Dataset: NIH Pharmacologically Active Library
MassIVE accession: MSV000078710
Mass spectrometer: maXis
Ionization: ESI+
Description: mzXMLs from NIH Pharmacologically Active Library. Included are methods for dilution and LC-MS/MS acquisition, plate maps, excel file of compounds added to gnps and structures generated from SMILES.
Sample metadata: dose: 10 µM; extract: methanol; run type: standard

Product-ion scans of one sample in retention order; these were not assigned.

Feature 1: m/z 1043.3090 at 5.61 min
185.098 (26), 263.142 (65), 278.165 (53), 279.173 (54), 319.167 (30), 355.145 (100), 357.145 (28), 503.136 (60), 504.138 (27), 505.136 (43)

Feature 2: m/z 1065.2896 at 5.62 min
395.138 (72), 396.138 (21), 397.135 (31), 507.152 (100), 508.156 (38), 509.151 (34), 510.152 (15), 543.132 (37), 544.139 (16), 545.122 (20)

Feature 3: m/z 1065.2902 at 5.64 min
319.172 (11), 395.137 (80), 396.138 (14), 397.136 (25), 507.152 (100), 508.161 (25), 509.150 (50), 510.155 (14), 543.131 (51), 545.130 (19)

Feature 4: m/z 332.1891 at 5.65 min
93.068 (51), 113.123 (51), 123.123 (64), 134.095 (52), 149.098 (100), 201.116 (51), 224.065 (64), 231.069 (48), 264.151 (51), 301.166 (47)

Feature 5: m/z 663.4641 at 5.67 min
327.077 (35), 383.139 (70), 390.186 (28), 439.204 (75), 495.266 (100), 496.258 (60), 496.273 (33), 551.327 (75), 552.333 (44), 607.397 (37)

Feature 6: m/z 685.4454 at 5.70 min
135.116 (17), 191.860 (19), 205.866 (18), 292.890 (22), 399.043 (17), 445.242 (17), 553.169 (19), 617.273 (17), 666.169 (17), 685.435 (100)

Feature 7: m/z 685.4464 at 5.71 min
135.000 (20), 230.915 (15), 340.851 (16), 366.932 (20), 391.977 (15), 407.178 (16), 422.141 (15), 422.214 (17), 450.820 (19), 685.443 (100)

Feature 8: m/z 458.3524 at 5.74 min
75.978 (26), 159.128 (27), 174.077 (43), 191.799 (25), 230.137 (100), 231.139 (50), 281.156 (26), 286.202 (83), 342.264 (80), 343.266 (40)

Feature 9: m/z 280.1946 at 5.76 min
100.985 (24), 109.102 (24), 134.063 (23), 150.092 (31), 152.102 (28), 186.941 (19), 194.076 (21), 221.937 (18), 224.126 (100), 280.191 (42)

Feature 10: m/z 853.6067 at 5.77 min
270.009 (72), 285.919 (91), 327.935 (81), 379.915 (71), 473.867 (74), 537.396 (78), 539.770 (78), 557.841 (71), 685.400 (90), 807.998 (100)

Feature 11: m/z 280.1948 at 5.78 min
109.066 (18), 109.100 (15), 150.091 (100), 151.097 (19), 152.103 (29), 180.061 (12), 194.083 (30), 195.090 (30), 224.127 (71), 225.133 (11)

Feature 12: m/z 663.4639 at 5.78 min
277.799 (26), 312.810 (28), 383.136 (50), 439.203 (62), 440.191 (35), 495.265 (100), 496.270 (83), 551.331 (43), 607.378 (35), 609.408 (27)

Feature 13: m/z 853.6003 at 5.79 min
156.100 (83), 158.957 (88), 382.936 (90), 391.938 (79), 419.198 (100), 451.234 (71), 465.208 (77), 591.281 (79), 750.444 (75), 808.008 (77)

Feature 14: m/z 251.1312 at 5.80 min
98.977 (32), 100.995 (40), 105.068 (56), 133.067 (100), 149.108 (27), 193.072 (23), 195.127 (39), 198.938 (40), 225.157 (28), 233.055 (34)

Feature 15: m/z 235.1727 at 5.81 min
77.877 (24), 95.054 (33), 99.979 (25), 103.070 (26), 129.066 (36), 147.035 (27), 170.094 (25), 179.104 (100), 219.134 (26), 235.171 (67)

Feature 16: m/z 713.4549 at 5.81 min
134.998 (60), 243.951 (69), 274.136 (100), 315.177 (94), 336.861 (65), 357.154 (65), 375.205 (90), 419.231 (64), 538.707 (62), 630.097 (68)

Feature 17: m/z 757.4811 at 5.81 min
287.152 (87), 317.087 (93), 328.865 (85), 331.176 (81), 391.875 (91), 407.182 (94), 408.175 (80), 501.253 (83), 573.972 (98), 630.706 (100)

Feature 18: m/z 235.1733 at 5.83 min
106.080 (11), 107.047 (18), 115.052 (12), 117.073 (19), 133.065 (19), 149.061 (11), 157.103 (10), 160.089 (11), 179.108 (100), 180.110 (12)

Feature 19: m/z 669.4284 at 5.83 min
271.067 (8), 294.315 (8), 392.194 (9), 407.173 (8), 429.010 (9), 431.094 (8), 523.170 (8), 597.319 (10), 598.333 (8), 669.418 (100)

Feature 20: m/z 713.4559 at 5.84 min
187.145 (75), 230.114 (75), 404.060 (67), 407.174 (67), 479.264 (79), 501.841 (72), 580.849 (68), 652.540 (100), 662.404 (96), 709.971 (67)

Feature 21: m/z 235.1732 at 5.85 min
116.057 (35), 116.972 (39), 122.068 (38), 129.066 (43), 135.080 (38), 142.008 (36), 179.109 (100), 180.111 (36), 221.140 (36), 235.169 (43)

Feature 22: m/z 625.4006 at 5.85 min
200.116 (8), 215.091 (7), 232.090 (8), 325.122 (7), 338.240 (7), 339.298 (8), 469.131 (7), 617.130 (10), 623.296 (8), 625.392 (100)

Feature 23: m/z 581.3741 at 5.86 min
142.055 (6), 171.077 (7), 215.083 (10), 232.090 (7), 279.783 (7), 287.145 (7), 288.019 (6), 372.177 (6), 509.263 (8), 581.367 (100)

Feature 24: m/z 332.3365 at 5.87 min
66.934 (32), 79.951 (30), 91.055 (98), 115.956 (33), 184.943 (26), 219.041 (59), 240.265 (100), 241.269 (46), 261.918 (27), 322.165 (31)

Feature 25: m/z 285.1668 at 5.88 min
117.065 (31), 132.100 (37), 136.936 (30), 169.088 (31), 173.040 (100), 179.074 (38), 185.119 (52), 212.143 (38), 213.148 (30), 224.134 (31)

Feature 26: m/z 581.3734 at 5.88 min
133.065 (22), 141.061 (26), 173.103 (20), 186.090 (24), 215.088 (19), 283.236 (20), 287.145 (20), 423.156 (22), 486.586 (21), 581.367 (100)

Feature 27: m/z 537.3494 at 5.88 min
111.045 (69), 156.078 (60), 170.091 (58), 171.064 (58), 186.087 (100), 194.019 (64), 203.103 (58), 330.984 (57), 378.187 (58), 425.197 (69)

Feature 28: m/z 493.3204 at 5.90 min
113.077 (8), 193.061 (9), 215.103 (9), 275.079 (9), 351.184 (8), 352.871 (9), 429.324 (9), 437.203 (9), 480.193 (8), 493.316 (100)

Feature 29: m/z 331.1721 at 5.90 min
98.975 (39), 101.935 (40), 109.000 (36), 121.063 (35), 127.017 (52), 219.036 (85), 240.271 (100), 243.084 (36), 275.105 (44), 314.209 (37)

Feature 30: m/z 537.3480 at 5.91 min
104.019 (84), 140.065 (91), 142.060 (79), 220.880 (86), 243.119 (100), 291.298 (88), 328.952 (93), 350.211 (72), 387.765 (90), 527.033 (74)

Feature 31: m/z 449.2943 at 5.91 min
127.034 (100), 161.007 (74), 185.095 (86), 215.085 (85), 306.098 (74), 307.168 (79), 387.160 (91), 419.178 (73), 423.201 (79), 426.212 (67)

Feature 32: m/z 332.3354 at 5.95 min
114.956 (32), 121.096 (30), 157.096 (32), 167.864 (41), 244.170 (31), 270.190 (34), 286.216 (60), 314.212 (100), 315.214 (49), 332.340 (59)

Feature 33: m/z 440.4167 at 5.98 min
96.997 (8), 141.160 (14), 283.264 (63), 284.268 (34), 300.285 (21), 301.296 (10), 340.320 (100), 341.323 (21), 342.320 (13), 379.923 (8)

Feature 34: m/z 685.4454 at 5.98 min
170.892 (91), 238.022 (90), 249.091 (76), 307.154 (88), 352.087 (81), 405.021 (95), 447.189 (81), 494.773 (100), 617.065 (83), 683.411 (78)

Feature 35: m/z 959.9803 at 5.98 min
115.065 (19), 141.099 (21), 215.117 (24), 255.054 (19), 504.010 (20), 568.487 (21), 637.733 (19), 685.445 (100), 686.436 (59), 788.284 (23)

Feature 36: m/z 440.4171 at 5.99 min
102.090 (18), 109.102 (7), 123.114 (8), 184.173 (7), 283.263 (100), 284.267 (18), 300.294 (10), 314.078 (6), 340.321 (52), 341.324 (14)

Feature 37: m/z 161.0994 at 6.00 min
103.060 (40), 115.053 (34), 116.057 (37), 117.072 (37), 118.073 (34), 121.063 (76), 128.062 (33), 131.052 (100), 143.087 (40), 145.078 (33)

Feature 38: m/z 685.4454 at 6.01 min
342.186 (80), 365.138 (82), 387.898 (97), 395.160 (98), 419.192 (92), 482.065 (78), 506.596 (90), 601.057 (95), 650.406 (77), 683.931 (100)

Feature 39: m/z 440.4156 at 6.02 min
102.096 (25), 158.970 (28), 189.033 (29), 283.259 (100), 284.271 (36), 300.293 (26), 330.111 (30), 340.327 (58), 341.331 (28), 440.420 (28)

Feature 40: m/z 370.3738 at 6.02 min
77.954 (36), 100.112 (68), 101.111 (38), 121.089 (36), 133.106 (36), 142.157 (100), 143.163 (40), 166.027 (34), 215.056 (34), 273.806 (34)

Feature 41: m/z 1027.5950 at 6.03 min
316.184 (27), 365.132 (100), 366.143 (57), 623.801 (30), 685.417 (43), 685.436 (36), 686.438 (69), 864.524 (32), 872.683 (30), 895.692 (27)

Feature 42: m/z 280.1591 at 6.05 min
89.111 (23), 107.002 (19), 109.100 (23), 123.026 (24), 124.044 (21), 140.036 (29), 149.020 (21), 168.029 (100), 236.112 (23), 260.242 (21)

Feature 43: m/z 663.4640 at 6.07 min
251.048 (19), 327.081 (44), 383.140 (66), 384.138 (14), 439.202 (100), 440.211 (15), 495.267 (80), 496.271 (39), 551.330 (41), 552.333 (23)

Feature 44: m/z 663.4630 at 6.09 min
147.115 (20), 251.040 (20), 327.077 (50), 383.138 (73), 384.149 (23), 439.202 (100), 440.201 (39), 495.263 (83), 496.267 (39), 551.321 (31)

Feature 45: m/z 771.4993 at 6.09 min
199.093 (70), 226.949 (71), 265.074 (95), 273.125 (65), 303.132 (76), 417.813 (68), 432.997 (94), 685.405 (98), 685.437 (100), 767.440 (65)

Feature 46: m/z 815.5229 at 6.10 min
157.078 (13), 307.238 (12), 337.811 (12), 419.177 (13), 498.814 (18), 539.026 (14), 598.713 (13), 610.271 (17), 813.346 (14), 815.512 (100)

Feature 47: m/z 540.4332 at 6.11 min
102.093 (26), 104.044 (16), 123.116 (35), 283.263 (100), 284.259 (16), 307.036 (16), 340.321 (68), 341.324 (34), 342.318 (20), 443.350 (16)

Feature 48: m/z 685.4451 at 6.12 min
184.108 (12), 188.050 (9), 262.111 (9), 303.142 (13), 347.141 (13), 435.226 (11), 496.273 (12), 597.341 (14), 683.436 (80), 685.438 (100)

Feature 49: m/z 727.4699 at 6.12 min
171.071 (8), 199.949 (7), 397.216 (8), 398.335 (8), 437.224 (9), 641.336 (12), 641.382 (8), 685.435 (67), 686.437 (24), 727.460 (100)

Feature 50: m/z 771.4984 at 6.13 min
166.159 (16), 199.095 (15), 315.180 (15), 395.144 (15), 479.248 (22), 601.448 (21), 685.414 (18), 734.435 (18), 759.527 (16), 771.487 (100)

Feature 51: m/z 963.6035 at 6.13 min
301.139 (24), 527.229 (4), 555.948 (5), 592.510 (4), 685.435 (100), 685.585 (5), 686.443 (50), 686.543 (4), 686.641 (5), 687.437 (14)

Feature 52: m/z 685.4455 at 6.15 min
112.049 (5), 214.123 (4), 263.095 (4), 288.063 (4), 405.170 (5), 597.321 (11), 598.314 (5), 683.434 (100)

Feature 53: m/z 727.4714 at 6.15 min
200.096 (9), 379.307 (11), 441.320 (9), 507.259 (8), 507.309 (9), 547.329 (11), 642.328 (9), 685.431 (100), 686.433 (69), 727.464 (50)

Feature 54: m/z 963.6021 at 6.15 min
149.066 (7), 301.143 (35), 302.147 (10), 303.146 (6), 389.911 (6), 685.433 (100), 686.435 (50), 686.672 (6), 687.437 (22), 922.004 (6)

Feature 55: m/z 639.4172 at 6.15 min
171.067 (53), 199.096 (45), 215.090 (45), 287.143 (35), 301.152 (53), 375.207 (66), 391.200 (38), 553.292 (100), 554.307 (62), 567.298 (29)

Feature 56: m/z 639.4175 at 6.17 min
256.165 (50), 303.149 (52), 391.199 (55), 395.659 (50), 546.035 (53), 553.297 (93), 554.301 (59), 567.315 (100), 584.265 (57), 636.927 (53)

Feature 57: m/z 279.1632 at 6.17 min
61.089 (6), 75.109 (8), 81.906 (7), 105.074 (6), 117.059 (8), 121.031 (18), 149.025 (100), 150.027 (11), 196.891 (6), 245.109 (6)

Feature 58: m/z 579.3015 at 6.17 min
171.004 (38), 190.982 (50), 191.097 (46), 265.087 (38), 275.148 (43), 301.142 (100), 371.164 (46), 393.867 (40), 426.820 (42), 441.274 (48)

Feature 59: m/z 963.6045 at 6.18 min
149.091 (11), 212.965 (10), 281.237 (10), 301.074 (10), 301.146 (16), 682.164 (10), 685.434 (100), 686.435 (76), 687.447 (10), 921.985 (12)

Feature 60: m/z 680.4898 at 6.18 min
383.140 (83), 439.202 (77), 440.199 (30), 441.197 (28), 495.265 (100), 496.273 (40), 551.326 (76), 552.332 (32), 607.395 (54), 608.397 (65)

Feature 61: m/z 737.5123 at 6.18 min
371.705 (93), 374.227 (89), 403.204 (87), 405.161 (100), 462.443 (91), 475.273 (98), 560.548 (91), 561.288 (96), 625.354 (91), 734.225 (93)

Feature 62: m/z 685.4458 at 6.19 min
186.079 (5), 193.092 (4), 203.114 (5), 243.050 (5), 352.049 (4), 497.272 (5), 589.539 (6), 682.954 (5), 683.437 (26), 685.436 (100)

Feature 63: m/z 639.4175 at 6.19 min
65.941 (85), 127.038 (68), 155.067 (100), 162.064 (63), 186.089 (71), 197.979 (68), 216.096 (67), 244.125 (79), 311.007 (65), 385.874 (67)

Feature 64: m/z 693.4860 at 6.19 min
71.886 (95), 301.139 (70), 369.946 (79), 372.158 (75), 398.049 (100), 413.257 (71), 469.968 (77), 512.977 (70), 554.640 (71), 666.067 (82)

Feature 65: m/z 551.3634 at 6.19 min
111.042 (50), 117.954 (26), 149.130 (26), 155.071 (26), 393.239 (26), 420.466 (35), 465.243 (100), 480.254 (27), 530.727 (26), 532.319 (27)

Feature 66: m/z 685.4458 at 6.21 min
155.062 (17), 185.079 (17), 271.162 (17), 283.082 (17), 295.087 (17), 305.138 (17), 439.207 (15), 443.203 (19), 540.408 (17), 683.437 (100)

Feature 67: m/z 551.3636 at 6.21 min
127.037 (8), 156.080 (8), 171.059 (6), 215.084 (9), 218.064 (6), 326.955 (6), 465.245 (14), 466.248 (7), 479.262 (6), 551.355 (100)

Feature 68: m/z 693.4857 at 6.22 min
169.879 (30), 179.146 (32), 300.842 (35), 307.259 (39), 325.883 (31), 358.098 (31), 419.189 (31), 495.242 (37), 531.176 (35), 693.477 (100)

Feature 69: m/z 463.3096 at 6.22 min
150.069 (77), 185.081 (80), 185.111 (90), 186.082 (72), 186.114 (85), 188.064 (72), 278.323 (100), 326.268 (73), 328.364 (73), 377.193 (85)

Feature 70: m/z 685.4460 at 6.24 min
100.993 (65), 118.979 (41), 133.069 (40), 328.083 (41), 369.158 (45), 405.155 (44), 405.183 (44), 500.133 (45), 567.283 (42), 683.431 (100)

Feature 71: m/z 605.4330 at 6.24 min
119.085 (19), 302.366 (19), 311.196 (19), 313.292 (19), 315.191 (100), 316.199 (22), 404.076 (22), 500.170 (18), 504.283 (24), 587.261 (21)

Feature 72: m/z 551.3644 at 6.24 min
111.046 (12), 127.034 (16), 199.092 (12), 215.018 (13), 259.132 (14), 280.879 (16), 287.148 (17), 465.242 (17), 540.320 (14), 551.356 (100)

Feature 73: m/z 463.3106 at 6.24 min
61.059 (84), 111.041 (63), 112.049 (65), 119.087 (79), 139.124 (65), 171.012 (72), 195.074 (68), 221.075 (76), 331.190 (79), 377.191 (100)

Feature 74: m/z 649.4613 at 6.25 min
186.944 (96), 190.116 (73), 315.198 (73), 325.115 (82), 391.127 (80), 405.181 (79), 435.145 (80), 467.228 (100), 501.315 (89), 647.454 (93)

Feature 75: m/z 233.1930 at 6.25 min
105.074 (27), 133.060 (21), 145.097 (35), 156.097 (21), 159.080 (19), 161.135 (23), 161.869 (19), 201.123 (19), 204.156 (19), 217.158 (100)

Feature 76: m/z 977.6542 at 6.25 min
311.200 (8), 317.179 (8), 575.737 (8), 609.558 (10), 646.787 (8), 669.770 (8), 685.434 (100), 686.435 (50), 687.442 (29), 705.550 (9)

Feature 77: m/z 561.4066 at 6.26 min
81.911 (81), 101.119 (98), 102.090 (70), 124.946 (79), 204.145 (79), 267.198 (75), 304.228 (79), 367.184 (81), 396.376 (71), 417.826 (100)

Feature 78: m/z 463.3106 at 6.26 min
127.041 (22), 133.067 (32), 188.066 (16), 215.081 (16), 310.253 (17), 349.169 (16), 359.984 (15), 360.222 (17), 384.367 (15), 463.304 (100)

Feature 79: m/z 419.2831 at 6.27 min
98.995 (77), 107.084 (69), 155.072 (64), 180.210 (71), 187.082 (64), 229.149 (67), 293.142 (90), 312.180 (83), 314.834 (64), 347.189 (100)

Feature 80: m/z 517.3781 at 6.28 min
124.113 (6), 162.051 (5), 190.157 (5), 194.097 (5), 331.227 (7), 349.168 (8), 436.670 (5), 459.806 (5), 507.708 (6), 517.370 (100)

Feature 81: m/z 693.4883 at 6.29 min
200.177 (76), 261.136 (100), 295.095 (78), 383.185 (89), 411.112 (80), 420.074 (80), 508.071 (85), 523.170 (100), 532.755 (89), 555.043 (81)

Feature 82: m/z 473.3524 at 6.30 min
114.093 (72), 163.092 (66), 183.070 (67), 252.078 (80), 261.132 (69), 305.160 (72), 361.046 (79), 427.404 (100), 436.088 (74), 470.244 (77)

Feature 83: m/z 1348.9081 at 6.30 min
217.054 (6), 398.864 (7), 486.335 (5), 501.311 (6), 673.283 (5), 684.749 (6), 685.436 (100), 686.438 (56), 687.435 (20), 913.268 (5)

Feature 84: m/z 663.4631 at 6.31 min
327.077 (35), 383.139 (88), 384.140 (36), 439.202 (81), 440.206 (41), 495.265 (100), 496.268 (35), 497.269 (17), 551.330 (41), 552.337 (28)

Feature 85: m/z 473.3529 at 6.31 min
111.119 (78), 171.095 (83), 175.154 (83), 224.080 (58), 285.815 (72), 294.691 (55), 296.224 (75), 305.157 (100), 362.231 (72), 385.382 (59)

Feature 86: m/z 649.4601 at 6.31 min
155.074 (11), 249.220 (8), 324.258 (11), 362.080 (9), 417.155 (9), 469.373 (12), 526.471 (9), 535.115 (9), 647.446 (8), 649.455 (100)

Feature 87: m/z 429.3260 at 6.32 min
58.916 (89), 158.090 (100), 188.146 (83), 215.033 (85), 307.915 (83), 312.219 (85), 313.095 (87), 326.132 (92), 339.170 (91), 378.315 (85)

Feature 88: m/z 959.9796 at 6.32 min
293.174 (24), 294.178 (14), 460.267 (9), 495.286 (9), 685.433 (96), 686.440 (100), 687.443 (33), 688.446 (16), 727.456 (12), 823.179 (10)

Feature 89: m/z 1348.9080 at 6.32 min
125.844 (7), 398.880 (7), 667.393 (7), 685.436 (100), 685.839 (7), 686.445 (49), 686.628 (7), 687.443 (16), 728.418 (7), 835.698 (9)

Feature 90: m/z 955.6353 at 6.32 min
293.172 (19), 685.435 (100), 686.442 (51), 687.437 (15)

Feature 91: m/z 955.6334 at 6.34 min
293.172 (11), 685.436 (100), 686.439 (40), 687.443 (12)

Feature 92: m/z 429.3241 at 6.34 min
101.027 (15), 184.889 (13), 187.082 (13), 197.864 (20), 202.100 (14), 227.904 (19), 261.094 (17), 297.273 (13), 310.211 (16), 429.318 (100)

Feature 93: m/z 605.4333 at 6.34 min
123.093 (90), 142.939 (87), 196.107 (100), 197.014 (72), 223.101 (70), 256.181 (72), 328.941 (77), 332.238 (82), 478.798 (75), 493.392 (75)

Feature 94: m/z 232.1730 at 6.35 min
132.084 (45), 158.103 (42), 160.106 (39), 162.092 (41), 162.147 (42), 184.108 (50), 201.142 (44), 216.139 (100), 217.146 (64), 232.173 (62)

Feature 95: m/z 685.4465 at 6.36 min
118.981 (100), 149.020 (79), 440.191 (97), 455.909 (75), 490.377 (73), 506.300 (81), 548.614 (75), 672.988 (76), 682.880 (73), 683.434 (78)

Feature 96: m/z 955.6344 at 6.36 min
293.170 (8), 297.242 (6), 465.225 (6), 635.970 (5), 640.823 (5), 670.373 (5), 685.434 (100), 686.429 (29), 687.288 (7), 687.446 (11)

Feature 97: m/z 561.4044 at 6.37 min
143.082 (100), 156.884 (73), 210.079 (73), 220.939 (73), 255.098 (67), 262.001 (71), 293.175 (73), 293.926 (82), 295.200 (74), 430.251 (73)

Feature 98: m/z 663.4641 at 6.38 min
251.045 (14), 327.079 (49), 383.140 (61), 384.144 (21), 439.202 (85), 440.205 (39), 495.266 (100), 496.266 (40), 551.329 (67), 552.331 (28)

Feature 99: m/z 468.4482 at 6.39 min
102.089 (16), 175.106 (6), 311.293 (82), 312.298 (24), 319.221 (5), 328.316 (12), 329.316 (8), 368.351 (100), 369.353 (53), 370.369 (7)

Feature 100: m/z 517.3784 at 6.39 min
117.097 (9), 129.050 (9), 133.067 (9), 209.941 (10), 301.146 (9), 352.677 (9), 371.206 (9), 400.897 (10), 435.423 (9), 517.372 (100)

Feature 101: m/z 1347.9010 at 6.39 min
682.470 (4), 685.434 (100), 686.434 (21), 687.445 (12), 688.434 (6)

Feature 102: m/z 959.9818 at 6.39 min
295.176 (18), 297.235 (43), 315.310 (27), 434.929 (20), 465.216 (19), 476.444 (22), 685.434 (100), 685.656 (22), 686.431 (52), 687.439 (24)

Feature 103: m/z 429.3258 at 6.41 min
108.133 (82), 113.963 (75), 138.988 (95), 147.119 (84), 185.111 (77), 204.082 (88), 213.096 (77), 337.153 (95), 405.722 (100), 406.833 (89)

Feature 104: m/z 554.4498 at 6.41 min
60.921 (48), 97.079 (43), 115.036 (67), 123.117 (50), 283.265 (54), 292.345 (44), 340.322 (82), 341.311 (100), 355.107 (43), 432.840 (49)

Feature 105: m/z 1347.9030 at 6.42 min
685.435 (100), 686.439 (36), 687.438 (14), 688.473 (4)

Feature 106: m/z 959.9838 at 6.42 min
226.937 (15), 289.931 (14), 293.166 (15), 485.046 (14), 578.755 (15), 585.367 (15), 600.746 (16), 679.240 (17), 685.429 (100), 686.438 (37)

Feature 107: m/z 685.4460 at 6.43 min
145.062 (51), 147.118 (48), 302.952 (58), 395.695 (49), 440.203 (100), 494.963 (46), 496.264 (50), 542.924 (47), 609.402 (62), 682.419 (54)

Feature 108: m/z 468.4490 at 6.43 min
96.021 (12), 102.092 (39), 102.884 (10), 133.060 (11), 151.077 (10), 269.186 (9), 311.294 (84), 312.299 (39), 368.352 (100), 369.358 (41)

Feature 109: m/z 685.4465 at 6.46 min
278.043 (61), 317.101 (71), 332.913 (61), 440.187 (63), 441.207 (85), 471.751 (55), 496.276 (57), 497.275 (100), 553.331 (55), 683.454 (71)

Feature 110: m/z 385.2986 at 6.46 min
109.067 (78), 129.061 (93), 147.112 (78), 181.045 (91), 181.088 (79), 185.119 (79), 292.019 (90), 303.163 (93), 367.191 (79), 368.378 (100)

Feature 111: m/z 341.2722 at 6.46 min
105.039 (34), 149.054 (36), 194.910 (37), 202.162 (48), 232.894 (56), 264.135 (43), 268.067 (34), 291.023 (40), 296.118 (37), 341.269 (100)

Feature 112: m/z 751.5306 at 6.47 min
359.241 (50), 549.379 (43), 640.475 (47), 685.430 (43), 686.437 (80), 690.898 (45), 695.355 (65), 696.357 (68), 709.385 (46), 711.384 (100)

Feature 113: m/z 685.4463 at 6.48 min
133.101 (91), 251.926 (87), 310.189 (87), 322.072 (89), 331.089 (91), 376.239 (89), 593.567 (93), 594.294 (87), 664.752 (89), 683.750 (100)

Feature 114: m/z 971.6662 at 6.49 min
266.823 (10), 309.205 (16), 310.130 (10), 311.253 (29), 437.174 (10), 495.251 (15), 685.437 (100), 686.436 (64), 687.446 (34), 718.151 (10)

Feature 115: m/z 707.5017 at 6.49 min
185.052 (4), 374.011 (4), 439.210 (4), 495.265 (9), 551.337 (7), 552.321 (5), 600.521 (4), 621.885 (4), 663.462 (6), 707.492 (100)

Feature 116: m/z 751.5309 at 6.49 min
109.083 (32), 491.564 (32), 495.269 (31), 555.203 (31), 560.109 (31), 693.347 (31), 709.379 (100), 710.357 (50), 710.394 (52), 711.371 (37)

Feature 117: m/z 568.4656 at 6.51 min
102.093 (8), 123.120 (27), 302.142 (8), 311.296 (100), 323.241 (8), 341.793 (8), 368.351 (93), 369.359 (36), 394.364 (9), 395.389 (16)

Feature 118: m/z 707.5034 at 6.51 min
376.243 (50), 383.123 (70), 383.148 (60), 439.205 (69), 495.268 (66), 496.280 (97), 551.322 (71), 607.395 (100), 663.447 (58), 665.457 (58)
